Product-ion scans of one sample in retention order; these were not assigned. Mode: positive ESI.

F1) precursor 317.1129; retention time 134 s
mz,intensity
281.1088,56
230.0545,31
227.0899,100
209.0769,77
197.0829,90
194.0605,65
192.0780,32
182.0556,49
178.0684,38
167.0689,31

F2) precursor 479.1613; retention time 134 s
mz,intensity
299.1122,44
293.1062,20
281.1001,37
263.0880,21
236.0710,17
235.0944,24
227.0905,71
209.0827,100
194.0562,20
185.0803,40

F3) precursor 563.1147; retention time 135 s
mz,intensity
541.7864,22
517.1257,100
421.1113,27
313.0569,30
279.0393,33
269.0269,28
237.0259,25
235.9626,29
219.0266,29
201.0081,26

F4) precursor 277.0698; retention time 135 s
mz,intensity
275.1449,100
275.1045,20
268.1163,24
259.0631,66
214.0649,22
211.0527,31
186.0820,30
173.0072,19
171.0004,33
115.9785,23

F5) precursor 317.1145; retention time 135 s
mz,intensity
281.1007,47
263.0923,44
251.0892,21
227.0908,67
209.0786,26
197.0791,100
195.0653,27
194.0535,36
185.0803,17
182.0534,16

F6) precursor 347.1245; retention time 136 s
mz,intensity
323.9763,3
261.9496,5
211.0708,5
187.0845,3
186.0847,14
185.0805,100
170.0552,4
154.0569,4
153.0504,6
125.0663,4

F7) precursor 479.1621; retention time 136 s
mz,intensity
317.1206,27
299.1115,21
281.1031,66
251.0922,20
227.0915,64
209.0800,77
197.0818,34
195.0618,22
185.0787,100
166.0621,19

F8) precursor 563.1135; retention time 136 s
mz,intensity
535.1382,100
517.1361,91
498.1442,60
487.1089,42
427.0894,41
403.0891,56
313.0543,57
276.0186,52
202.0091,48
201.0020,55

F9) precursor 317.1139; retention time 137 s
mz,intensity
281.1037,69
236.0667,24
235.1005,20
227.0903,84
210.0800,21
209.0784,71
197.0798,100
194.0568,64
185.0825,23
167.0688,47

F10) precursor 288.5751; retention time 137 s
mz,intensity
277.0754,84
268.0716,100
266.9470,18
254.1203,20
237.0263,20
232.0599,15
223.1617,16
223.0565,22
177.0022,18
125.0599,17

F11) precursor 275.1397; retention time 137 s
mz,intensity
275.1436,100
273.1749,6
268.0652,7
255.8774,11
237.9092,10
216.9412,7
194.9159,7
184.0459,11
170.0878,7
170.0513,10

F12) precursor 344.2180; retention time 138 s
mz,intensity
344.2225,13
328.2018,30
327.2009,100
318.9247,5
284.1716,5
246.1419,5
239.1482,7
177.1105,10
155.0712,6
133.0859,6

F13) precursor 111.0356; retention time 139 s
mz,intensity
100.0315,71
95.9811,12
88.0272,61
79.0205,100

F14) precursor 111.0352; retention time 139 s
mz,intensity
100.0384,34
97.0256,100
88.1243,15
88.0117,37
79.0153,36
77.9966,37

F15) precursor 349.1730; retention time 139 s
mz,intensity
332.8925,49
320.9635,36
318.9500,66
313.3213,42
312.9363,63
305.9280,72
286.0818,82
281.8854,48
223.0259,100
203.1581,43

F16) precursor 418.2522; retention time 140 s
mz,intensity
407.1227,19
402.2447,19
401.2404,100
369.8748,11
343.2698,13
295.1767,11
275.1473,17
256.9455,10
183.0216,15
145.0868,29

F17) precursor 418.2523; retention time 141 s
mz,intensity
402.2476,85
401.2297,100
377.2155,32
357.2041,33
330.1246,31
274.3441,53
251.1481,33
205.0027,32
177.1096,37
133.0858,38

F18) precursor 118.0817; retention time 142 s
mz,intensity
118.1038,15
118.0841,100
118.0276,19

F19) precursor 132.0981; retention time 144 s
mz,intensity
132.1011,100
113.9639,48
86.0978,43

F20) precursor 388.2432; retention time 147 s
mz,intensity
372.2251,27
371.2260,100
362.1306,4
345.2030,6
265.1752,5
207.1373,9
178.1185,4
177.1132,11
133.0864,15
89.0600,9

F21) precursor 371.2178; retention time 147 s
mz,intensity
283.1775,13
271.0671,11
258.0379,11
229.0418,15
221.1383,21
177.1062,12
133.1267,12
133.0833,100
129.0541,12
89.0599,14

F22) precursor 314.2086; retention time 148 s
mz,intensity
298.1921,13
297.1914,100
288.9751,9
246.9135,9
204.0295,9
191.1369,8
173.1293,12
147.1010,12
103.0758,38
85.0360,12

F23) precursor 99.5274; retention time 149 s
mz,intensity
97.0288,94
97.0060,61
79.0154,100

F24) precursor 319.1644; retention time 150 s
mz,intensity
317.1984,71
317.1327,100
297.9268,82
295.9365,60
271.1508,98
196.0029,90
192.0436,86
188.0963,54
158.8001,18
151.0735,48

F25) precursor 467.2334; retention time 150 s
mz,intensity
456.0045,100
410.8718,75
392.8728,92
367.1755,69
352.0211,67
341.0464,76
287.1455,84
267.9693,71
251.0478,75
152.0817,77

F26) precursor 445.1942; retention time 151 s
mz,intensity
344.4062,6
266.1556,11
265.1433,100
248.1300,6
247.1339,21
243.9285,6
229.1209,7
195.0915,6
189.0868,10
127.0423,7

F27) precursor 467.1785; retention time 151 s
mz,intensity
464.1794,86
456.2289,67
446.8571,73
401.8577,60
392.8754,67
387.8595,70
337.0517,61
284.0208,100
273.1105,75
213.2240,92

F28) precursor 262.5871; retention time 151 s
mz,intensity
251.0835,100
236.0814,31
235.0042,36
229.0394,30
226.0735,25
223.9154,34
199.1444,26
164.0413,32
151.0549,37
101.0599,23

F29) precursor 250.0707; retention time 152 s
mz,intensity
237.0320,75
221.0502,86
219.0180,100
202.0094,48
201.0036,47
193.0602,64
184.0572,57
140.9825,43
107.0505,78
98.9752,79

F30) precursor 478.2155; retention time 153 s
mz,intensity
367.1121,33
295.1002,100
259.0830,44
250.0751,38
193.0639,44
185.0922,30
184.0569,38
150.0664,32
149.0930,47
133.0464,79

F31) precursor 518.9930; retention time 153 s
mz,intensity
516.4891,35
508.4865,41
507.4940,100
500.2993,44
499.1391,69
433.9458,37
386.0126,51
367.1082,40
278.2038,40
176.0374,38

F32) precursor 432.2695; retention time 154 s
mz,intensity
417.2606,4
416.2557,20
415.2520,100
371.2238,4
328.2028,6
221.1334,3
178.1155,4
177.1118,15
133.0847,29
89.0537,4

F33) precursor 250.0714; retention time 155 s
mz,intensity
247.9850,25
241.0704,22
220.0202,28
207.0721,27
193.0620,100
177.0053,26
170.9880,21
154.0423,39
107.0478,53
87.0399,25

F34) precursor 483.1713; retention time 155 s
mz,intensity
392.8318,77
309.8777,76
303.8291,83
298.0958,71
297.1180,100
275.0408,72
253.9415,75
193.0399,97
160.9891,71
137.0569,66

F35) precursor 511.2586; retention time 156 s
mz,intensity
508.0595,23
507.4917,100
503.9399,22
498.5047,55
452.1320,23
442.8532,25
440.8249,24
405.8605,22
332.9789,31
283.0929,21

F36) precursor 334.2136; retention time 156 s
mz,intensity
216.1315,9
215.1272,100
125.0954,3

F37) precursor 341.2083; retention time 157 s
mz,intensity
339.2862,39
261.0470,25
254.1629,28
239.1514,25
177.1157,24
147.1020,66
133.0842,100
104.0768,31
103.0723,68
89.0588,57

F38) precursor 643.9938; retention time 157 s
mz,intensity
641.0953,65
620.1064,63
563.9979,94
536.9976,56
498.3899,83
497.9724,79
497.9173,58
462.9841,100
238.9789,80
163.0601,54

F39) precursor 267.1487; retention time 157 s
mz,intensity
263.0815,100
232.9220,17
229.1483,71
220.9388,75
203.9999,57
193.0463,57
173.0949,75
161.0573,57

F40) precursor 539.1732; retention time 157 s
mz,intensity
507.5268,74
468.4432,59
441.1364,48
372.0474,50
332.0458,54
325.2707,47
269.0660,52
181.0674,45
175.0345,88
163.0755,100

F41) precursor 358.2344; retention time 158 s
mz,intensity
342.2206,18
341.2163,100
297.2075,5
291.9038,6
272.0821,6
191.1280,6
152.9770,5
147.1049,23
133.0843,7
103.0750,27

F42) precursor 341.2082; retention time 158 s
mz,intensity
336.1185,54
330.8844,65
320.1601,75
319.3730,62
260.9120,58
204.9321,50
191.1275,53
181.0502,53
147.1039,100
103.0744,65

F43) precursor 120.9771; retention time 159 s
mz,intensity
120.9802,65
84.9580,100

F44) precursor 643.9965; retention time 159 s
mz,intensity
600.1663,74
584.2903,96
570.2895,84
516.0921,95
504.8258,97
415.0915,71
401.4865,72
334.8900,85
257.0119,92
182.0582,100

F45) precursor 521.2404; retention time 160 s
mz,intensity
507.4966,100
498.4895,99
395.4817,24
386.9345,23
374.0700,26
359.8740,22
356.8796,23
340.9193,23
239.0117,28
85.0287,26

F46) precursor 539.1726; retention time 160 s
mz,intensity
537.5878,61
504.9596,63
428.8469,95
421.1852,68
337.1197,64
330.1235,63
330.0303,63
321.9438,65
280.9158,57
181.0548,100

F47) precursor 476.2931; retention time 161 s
mz,intensity
474.2438,8
461.2791,5
460.2856,22
459.2790,100
441.2696,5
260.1124,6
216.1212,6
177.1150,11
133.0856,21
89.0589,17

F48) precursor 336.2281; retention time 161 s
mz,intensity
326.9335,46
245.0420,45
217.1422,44
216.1278,36
215.1327,100
199.1324,89
158.9874,46
128.9871,48
119.0823,40
119.0498,45

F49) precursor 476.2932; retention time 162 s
mz,intensity
474.2327,100
459.2791,59
446.1085,22
396.1557,19
366.8430,27
320.0989,22
260.1088,21
217.1242,21
216.1235,51
133.0854,24

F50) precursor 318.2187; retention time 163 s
mz,intensity
311.0896,31
307.0985,15
299.1302,17
269.0107,21
249.1096,18
199.1339,100
193.0829,16
159.0787,21
158.9973,20
109.1037,16

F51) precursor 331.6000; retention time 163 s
mz,intensity
329.1054,94
321.1127,16
320.1007,100
313.1424,13
311.0802,15
249.1114,69
187.0741,15
177.0072,19
173.0580,15
167.0712,36

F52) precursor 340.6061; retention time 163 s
mz,intensity
329.1064,80
320.1021,98
293.0642,15
269.0201,20
249.1110,100
221.0690,17
203.0738,15
187.0702,18
167.0728,27
158.9944,24

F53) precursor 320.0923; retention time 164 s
mz,intensity
318.2261,100
271.0506,20
270.0215,25
239.0342,26
227.0404,19
221.1109,32
199.1309,38
188.0865,21
155.1024,22
107.0713,22

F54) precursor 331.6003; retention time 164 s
mz,intensity
329.1059,100
321.1036,54
320.2310,25
320.1050,90
276.8986,23
230.0696,23
193.0839,23
184.0397,23
167.0705,43
98.9736,48

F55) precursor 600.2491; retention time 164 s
mz,intensity
557.1712,9
401.4449,6
268.1259,10
267.1225,59
251.1184,7
250.1145,22
249.1537,11
249.1105,100
219.1004,12
188.0778,6

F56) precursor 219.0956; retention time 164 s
mz,intensity
206.0702,26
204.9797,22
201.0928,25
191.1094,24
189.0896,100
175.0717,40
174.0665,42
162.1004,25
159.0380,22
121.0613,23

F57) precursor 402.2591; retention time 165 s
mz,intensity
386.2479,17
385.2440,100
341.2183,7
283.1761,5
191.1247,6
177.1104,11
147.1019,14
133.0862,21
103.0742,15
89.0584,8

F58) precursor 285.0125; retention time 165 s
mz,intensity
246.1328,6
242.9080,5
185.9836,5
185.0525,7
174.1567,7
167.0208,5
157.0151,12
156.0111,100
129.0921,5
108.0423,28

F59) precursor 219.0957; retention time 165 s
mz,intensity
201.0946,86
201.0090,71
189.0823,71
186.0627,55
179.1141,100
177.0087,38
174.0640,58
170.9425,93

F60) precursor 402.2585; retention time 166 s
mz,intensity
385.2440,100
376.8944,8
291.0988,9
209.0439,11
191.1282,11
177.1147,12
166.9772,9
133.0854,25
103.0737,25
89.0596,16

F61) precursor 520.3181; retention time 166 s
mz,intensity
505.3094,11
504.3105,46
503.3032,100
498.5035,8
459.2747,15
415.2605,7
177.1109,21
134.0902,9
133.0853,30
89.0584,7

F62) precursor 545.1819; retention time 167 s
mz,intensity
527.1945,60
526.5046,100
461.0431,59
456.3027,78
382.0387,68
371.1574,83
329.9864,60
280.9900,62
255.0407,71
145.0592,68

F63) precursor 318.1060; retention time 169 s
mz,intensity
309.1232,42
309.1046,52
287.1102,100
285.1041,37
279.9215,44
269.0900,38
265.1190,49
243.1000,48
236.0804,37
207.0686,59

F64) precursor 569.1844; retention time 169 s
mz,intensity
521.1883,39
451.4197,21
304.9630,19
267.1214,39
251.1302,20
250.1092,31
249.1103,100
233.1727,21
205.0465,65
181.0439,19

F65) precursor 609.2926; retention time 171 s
mz,intensity
607.2429,73
464.8387,57
439.1620,55
436.9258,54
432.0919,62
343.9920,80
258.0843,71
249.1150,100
189.0760,51
159.0822,52

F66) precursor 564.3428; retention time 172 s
mz,intensity
549.3483,8
548.3309,22
547.3314,100
514.2737,6
371.2226,11
347.1793,7
327.2024,7
177.1123,27
133.0828,17
89.0597,8

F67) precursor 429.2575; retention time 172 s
mz,intensity
285.1105,31
193.0166,23
191.1287,33
181.0468,35
177.1133,45
147.1006,95
134.0878,36
133.0857,65
103.0739,100
89.0574,39

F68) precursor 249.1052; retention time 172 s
mz,intensity
216.0801,90
206.0915,65
203.0714,100
202.0498,45
199.0687,46
187.0770,68
171.0402,50
144.0505,48
143.0877,50
131.0836,59

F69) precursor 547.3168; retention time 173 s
mz,intensity
545.2007,100
544.1766,30
503.2936,37
365.0565,38
327.2060,28
261.0450,27
202.1056,37
181.0487,44
177.1100,66
133.0870,90

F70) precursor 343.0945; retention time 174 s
mz,intensity
341.1931,23
286.2728,13
267.1565,20
249.1096,14
181.0825,14
181.0480,100
169.0306,13
163.0788,16
109.0272,14
95.0843,12

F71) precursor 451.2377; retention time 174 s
mz,intensity
449.3003,98
434.8820,75
375.9227,94
368.1696,72
358.0283,73
295.0842,85
289.1661,100
213.0889,76
179.0731,90
145.0668,94

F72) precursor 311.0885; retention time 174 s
mz,intensity
296.0843,85
291.0941,45
261.0487,54
245.0306,45
235.0482,47
233.0610,44
230.0688,100
219.0961,60
190.0444,61
171.0010,42

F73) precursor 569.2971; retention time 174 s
mz,intensity
567.1830,30
466.0920,32
454.1165,32
453.0850,47
412.0146,27
378.3865,29
352.7550,28
291.0357,32
249.1116,100
245.1498,31

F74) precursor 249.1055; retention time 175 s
mz,intensity
231.2123,62
227.9594,66
213.9259,69
190.0574,75
187.0793,53
173.0551,70
155.0576,70
143.0822,50
115.0749,100
97.9943,64

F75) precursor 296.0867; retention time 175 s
mz,intensity
293.0767,31
279.1408,67
257.1060,26
247.0061,46
232.0804,36
229.0039,43
181.0921,29
181.0506,100
178.0130,34
152.9504,26

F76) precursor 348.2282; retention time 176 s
mz,intensity
326.1418,48
318.0663,50
284.0779,46
261.0003,48
233.9020,58
229.1482,100
220.0669,44
215.1289,68
202.1030,76
197.1236,46

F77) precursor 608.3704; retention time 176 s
mz,intensity
605.2353,15
592.3690,22
591.3557,100
525.1287,14
491.1668,17
402.9985,16
367.8835,13
134.0894,31
133.0844,32
89.0630,33

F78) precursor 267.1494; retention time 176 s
mz,intensity
257.0911,28
251.2081,21
251.1252,20
249.1115,100
248.9390,26
244.9574,21
237.1111,32
230.9226,21
187.0700,24
99.0496,24

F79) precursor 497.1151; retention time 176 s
mz,intensity
495.2783,100
360.8546,2
344.1184,2
343.1001,7
250.9118,3
249.1201,3
199.0754,2
182.0513,2
181.0490,33
167.0704,8

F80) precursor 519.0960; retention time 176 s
mz,intensity
508.0986,22
507.5057,100
498.9961,22
498.4920,54
450.8614,18
404.4859,18
350.0829,17
320.9218,19
252.9568,17
85.0293,17

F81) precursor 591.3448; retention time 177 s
mz,intensity
486.2878,39
436.9222,44
420.8392,41
413.0224,46
239.1468,58
234.0830,36
222.1404,37
217.0326,38
177.1178,63
133.0909,100

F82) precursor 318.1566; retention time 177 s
mz,intensity
314.0734,76
308.9046,78
308.0476,93
282.1073,77
280.9395,100
252.8764,73
236.0072,78
197.1131,78
181.0480,72
116.0387,78

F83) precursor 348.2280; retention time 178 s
mz,intensity
326.1505,15
235.0885,8
230.1504,14
229.1438,100
216.1254,7
215.8829,9
202.1134,7
139.1119,9
138.0726,9
122.1013,8

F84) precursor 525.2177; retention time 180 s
mz,intensity
523.2568,55
465.8585,30
442.1919,36
396.8541,37
327.1566,100
274.9261,31
193.0891,39
181.0529,34
137.0568,32
131.0006,38

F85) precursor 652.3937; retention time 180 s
mz,intensity
636.3802,81
635.3804,100
574.3710,22
564.2847,19
561.3074,16
507.1096,16
467.2728,16
387.7744,18
314.8387,19
133.0856,58

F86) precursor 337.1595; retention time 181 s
mz,intensity
329.1847,67
315.1590,93
306.1073,68
306.0844,68
302.8970,70
244.9085,56
240.1143,100
167.0921,56
167.0686,94
133.0906,57

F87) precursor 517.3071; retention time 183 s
mz,intensity
425.3053,13
252.0888,14
211.0934,27
193.1097,17
191.1271,33
177.1124,72
147.1017,84
133.0866,80
103.0735,100
89.0579,16

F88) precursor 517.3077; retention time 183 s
mz,intensity
507.4958,37
385.2309,31
191.1246,52
177.1081,69
147.0993,100
134.0898,36
133.0845,84
117.0898,33
103.0767,50
89.0588,35

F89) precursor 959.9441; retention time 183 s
mz,intensity
957.2759,78
799.0813,79
771.4390,77
718.2936,85
716.1519,79
688.9729,74
599.8595,82
593.9115,76
557.9056,85
439.0062,100

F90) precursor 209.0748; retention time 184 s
mz,intensity
204.9312,60
204.0216,53
191.0711,100
191.0250,55
178.0574,49
176.0412,39
171.0640,49
145.0304,58
103.0542,42
95.0835,64

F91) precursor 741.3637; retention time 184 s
mz,intensity
627.0851,39
625.1897,53
605.2100,71
603.2184,62
446.8539,40
429.1391,41
401.1752,37
265.1094,43
217.0878,35
205.0807,100

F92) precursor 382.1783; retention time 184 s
mz,intensity
372.7041,91
361.0780,100
332.2167,69
310.0903,61
288.1687,54
253.0510,58
228.0898,60
221.1140,63
173.1523,86
167.1038,56

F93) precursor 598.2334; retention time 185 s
mz,intensity
419.1700,18
383.1449,16
347.1104,16
266.1086,32
265.1074,100
235.1026,21
205.0892,19
180.0862,19
173.0585,21
167.0705,25

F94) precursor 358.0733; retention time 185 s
mz,intensity
345.0785,22
337.1677,25
319.0834,52
311.0865,40
310.0927,100
249.0217,22
207.0502,22
177.1096,46
167.0765,28
163.0806,28

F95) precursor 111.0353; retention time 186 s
mz,intensity
97.0289,88
92.9911,77
91.0274,89
90.0047,79
88.0228,20
79.0144,91
74.9748,100

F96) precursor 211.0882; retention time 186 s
mz,intensity
198.9915,100
193.9942,59
179.0709,92
174.9915,66
167.0657,64
136.1390,39

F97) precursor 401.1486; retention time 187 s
mz,intensity
356.1389,97
331.1146,76
330.1113,100
312.8944,93
281.0986,78
218.0688,82
211.0844,67
169.0648,68
125.0573,79
107.0462,72

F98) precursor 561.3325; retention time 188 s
mz,intensity
501.4923,30
221.1362,31
191.1260,26
177.1120,54
175.0944,25
148.1054,24
147.1026,100
133.0861,94
117.0880,23
103.0725,47

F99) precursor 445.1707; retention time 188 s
mz,intensity
443.2325,100
442.7150,15
408.0980,15
400.1718,16
395.0852,12
339.8493,13
316.8457,13
282.0158,13
260.9386,14
243.0141,15

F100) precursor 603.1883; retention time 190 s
mz,intensity
601.2403,87
579.5385,68
521.2333,68
496.8493,97
493.9883,72
454.4409,100
441.1747,67
429.3942,70
404.9662,78
197.1274,71

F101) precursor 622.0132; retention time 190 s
mz,intensity
606.3790,42
605.3851,100
540.0004,67
476.0063,43
455.9966,36
331.9500,36
292.9325,46
287.9477,40
246.9164,32
133.0884,52

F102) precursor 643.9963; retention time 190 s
mz,intensity
598.7856,37
548.4877,44
546.8298,53
506.4789,49
461.9103,40
401.8332,37
395.8524,40
313.2640,37
295.1268,36
181.0488,100

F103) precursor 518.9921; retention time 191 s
mz,intensity
508.5064,53
507.9983,56
507.4953,100
498.9051,59
498.4974,81
489.4918,49
442.4820,55
422.9258,74
232.0466,67
145.0833,50

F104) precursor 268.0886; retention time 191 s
mz,intensity
251.0851,46
248.9333,34
230.9207,100
227.0297,37
174.0668,49
145.0434,49
95.0816,66

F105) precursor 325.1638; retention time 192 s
mz,intensity
315.1768,100
312.6741,87
301.1609,77
296.9381,71
291.2004,73
270.0239,66
265.1541,65
249.1399,84
233.8990,72
229.1248,78

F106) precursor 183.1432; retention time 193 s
mz,intensity
177.9767,15
176.0108,4
159.9656,47
156.1362,100
97.9673,23

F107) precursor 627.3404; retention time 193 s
mz,intensity
624.0330,100
586.7156,59
543.4779,77
520.6884,56
461.2549,67
385.0599,80
332.8661,52
269.9519,58
213.8785,68
121.0386,55

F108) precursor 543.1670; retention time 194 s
mz,intensity
531.1990,55
517.3135,39
508.0020,60
507.4987,95
498.4991,100
453.1170,40
424.3730,60
387.1400,48
315.0567,51
167.0692,68

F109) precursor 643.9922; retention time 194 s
mz,intensity
642.3256,46
641.3752,20
641.3298,100
514.8057,23
426.7554,20
342.0700,27
319.1128,29
313.1083,19
139.0390,23
99.0428,24

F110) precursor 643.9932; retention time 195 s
mz,intensity
642.3691,34
642.3365,42
641.3578,100
591.2441,36
552.7051,37
542.1693,34
468.3288,39
460.8725,38
407.3746,34
209.0175,38

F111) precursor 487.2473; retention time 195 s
mz,intensity
484.7591,100
484.2488,45
446.8552,43
366.9207,51
332.1818,48
329.1351,47
291.0414,39
283.8889,41
243.1191,65
131.0717,55

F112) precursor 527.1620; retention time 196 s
mz,intensity
343.1021,17
325.0958,7
199.0599,9
186.0816,3
185.0792,27
183.0518,3
182.0525,11
181.0493,100
155.0716,3
153.0561,4

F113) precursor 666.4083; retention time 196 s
mz,intensity
650.3816,28
649.4087,62
547.0302,30
464.3200,25
457.1293,29
234.0824,37
233.0767,100
177.1119,35
133.0841,28
103.0757,43

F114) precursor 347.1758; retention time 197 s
mz,intensity
345.1710,92
318.1106,71
307.1021,59
263.8843,77
261.0362,69
233.0800,100
207.0529,63
163.0843,77
133.0808,61
103.0738,65

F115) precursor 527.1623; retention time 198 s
mz,intensity
508.4958,7
484.9841,8
410.0985,7
343.1039,13
325.0866,20
294.8651,9
185.0826,20
183.0703,7
182.0510,9
181.0494,100

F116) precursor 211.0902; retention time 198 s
mz,intensity
192.2463,4
177.1625,17
154.9848,4
152.0630,19
149.0581,100
105.0330,58
92.0341,3

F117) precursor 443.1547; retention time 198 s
mz,intensity
436.7805,44
432.7115,46
424.2695,33
301.1053,32
292.0931,38
249.1234,35
233.0801,100
207.1102,42
181.0470,34
111.0768,43

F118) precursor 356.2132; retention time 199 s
mz,intensity
239.1507,21
234.9048,20
188.0860,21
177.1113,69
148.1107,21
147.1015,51
133.0847,100
131.0720,23
103.0740,53
89.0571,53

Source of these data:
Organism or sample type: Homo sapiens
Acquired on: maXis
Method: C18 reverse phase, ESI positive, maXis
Clinical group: healthy
Extract: ethanol-water 1:1
Material: facial skin swab
Dataset: Shiseido skin samples
